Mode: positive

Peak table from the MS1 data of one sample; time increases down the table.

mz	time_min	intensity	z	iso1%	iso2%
244.870	0.71	3.6e1	-	-	-
241.999	0.71	3.1e1	-	-	-
110.681	0.71	3.1e1	-	-	-
842.850	0.71	3.0e1	-	-	-
985.794	0.71	2.9e1	-	-	-
685.827	0.71	2.5e1	-	-	-
470.910	0.71	2.4e1	-	-	-
987.792	0.71	2.2e1	-	-	-
705.789	0.71	2.0e1	-	-	-
943.781	0.71	1.7e1	-	-	-
929.297	0.71	1.6e1	-	-	-
999.767	0.71	1.6e1	-	-	-
528.888	0.72	7.4e1	-	-	-
702.794	0.72	7.3e1	-	-	-
557.863	0.72	6.8e1	-	-	-
645.848	0.72	6.7e1	-	-	-
498.908	0.72	6.6e1	-	-	-
614.877	0.72	6.5e1	-	-	-
584.898	0.72	6.0e1	-	-	-
870.829	0.72	5.5e1	1	76	52
123.043	0.72	4.7e1	-	-	-
726.864	0.72	4.5e1	-	-	-
499.907	0.72	4.5e1	-	-	-
757.848	0.72	4.3e1	-	-	-
152.037	0.72	4.3e1	-	-	-
727.861	0.72	4.2e1	-	-	-
482.854	0.72	4.1e1	-	-	-
133.002	0.72	3.9e1	-	-	-
330.854	0.72	3.3e1	-	-	-
683.823	0.72	2.9e1	-	-	-
130.020	0.72	2.9e1	-	-	-
788.797	0.72	2.7e1	-	-	-
354.934	0.72	2.6e1	-	-	-
874.808	0.72	2.4e1	-	-	-
606.856	0.72	2.2e1	-	-	-
617.848	0.72	2.2e1	-	-	-
113.969	0.72	2.1e1	-	-	-
369.872	0.72	2.0e1	-	-	-
871.318	0.72	1.6e1	-	-	-
613.880	0.73	8.0e1	-	-	-
